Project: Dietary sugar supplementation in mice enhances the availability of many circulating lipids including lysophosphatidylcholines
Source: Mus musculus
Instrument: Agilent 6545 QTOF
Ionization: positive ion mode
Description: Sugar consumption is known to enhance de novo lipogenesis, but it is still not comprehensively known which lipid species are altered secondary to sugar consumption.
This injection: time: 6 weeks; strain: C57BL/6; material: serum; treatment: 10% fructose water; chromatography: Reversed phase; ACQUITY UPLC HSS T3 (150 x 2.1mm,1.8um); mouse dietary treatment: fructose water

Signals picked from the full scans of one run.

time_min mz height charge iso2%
1.61 279.2 3.6e2 - -
1.61 367.1 3.4e2 - -
1.61 596.4 1.8e3 1 -
1.61 331.2 1.1e3 - -
1.61 345.2 1.1e3 - -
1.61 167.2 1.0e3 - -
1.61 323.2 5.4e2 - -
1.61 264.2 4.9e2 - -
1.61 252.2 4.6e2 - -
1.61 239.2 4.5e2 - -
1.61 502.4 4.3e2 - -
1.62 273.2 2.0e3 - -
1.62 296.2 1.8e3 1 -
1.62 552.3 1.5e3 1 -
1.62 440.9 8.5e2 - -
1.62 464.3 6.6e2 - -
1.62 198.2 4.4e2 - -
1.62 265.1 4.2e2 - -
1.62 458.3 4.1e2 - -
1.62 212.1 4.1e2 - -
1.62 224.2 4.0e2 - -
1.62 412.9 3.8e2 - -
1.63 278.2 1.3e3 - -
1.63 610.8 3.7e2 - -
1.63 165.1 3.6e2 - -
1.64 508.3 9.9e2 - -
1.64 251.1 8.8e2 - -
1.64 184.2 8.6e2 - -
1.64 193.1 4.8e2 - -
1.64 155.1 4.0e2 - -
1.64 282.3 3.5e2 - -
1.65 257.1 1.8e3 - -
1.65 251.2 6.7e2 - -
1.65 226.2 6.4e2 - -
1.65 263.2 6.0e2 - -
1.66 159.1 1.5e3 - -
1.66 181.2 1.1e3 - -
1.66 212.2 7.4e2 - -
1.66 220.2 5.0e2 - -
1.66 216.2 4.4e2 - -
1.66 420.3 4.3e2 - -
1.66 192.1 2.7e3 - -
1.66 278.2 1.6e3 - -
1.66 265.1 4.5e2 - -
1.66 716.4 3.8e2 - -
1.67 309.2 2.1e3 1 -
1.67 211.1 1.0e3 - -
1.68 248.2 4.1e2 - -
1.69 668.0 1.0e3 1 -
1.69 403.2 6.4e2 - -
1.69 616.8 6.4e2 - -
1.69 195.2 5.4e2 - -
1.69 251.2 4.4e2 - -
1.69 335.3 3.6e2 - -
1.69 414.2 3.6e2 - -
1.70 418.9 1.1e3 - -
1.70 445.6 1.0e3 - -
1.70 668.5 7.9e2 - -
1.71 220.1 1.5e3 1 -
1.71 378.3 6.6e2 - -
1.71 222.1 5.7e2 - -
1.71 231.1 5.5e2 - -
1.71 446.3 5.5e2 - -
1.71 208.2 4.4e2 - -
1.72 446.0 9.5e2 - -
1.72 230.2 7.2e2 - -
1.72 163.1 4.4e2 - -
1.72 240.2 4.0e2 - -
1.72 246.2 3.8e2 - -
1.73 265.1 7.1e2 - -
1.73 279.2 4.2e2 - -
1.74 266.2 1.8e3 - -
1.74 396.9 1.6e3 - -
1.74 334.3 1.3e3 - -
1.74 208.2 6.8e2 - -
1.74 202.2 4.7e2 - -
1.74 207.1 4.5e2 - -
1.75 198.2 1.7e3 - -
1.75 244.2 6.5e2 - -
1.75 214.2 6.1e2 - -
1.75 186.1 4.3e2 - -
1.76 225.1 1.1e3 - -
1.76 234.2 5.3e2 - -
1.76 269.2 3.8e2 - -
1.77 184.2 1.4e3 - -
1.77 428.3 3.6e2 - -
1.78 389.3 2.5e3 - -
1.78 466.2 9.5e2 - -
1.78 315.2 4.1e2 - -
1.79 389.6 7.3e2 - -
1.79 293.2 4.7e2 - -
1.80 451.2 2.2e3 - -
1.80 449.1 1.2e3 1 -
1.80 179.1 4.9e2 - -
1.81 209.2 6.0e2 - -
1.81 202.9 5.9e2 - -
1.81 161.1 3.7e2 - -
1.81 278.2 1.4e3 - -
1.81 456.3 6.0e2 - -
1.81 716.4 3.8e2 - -
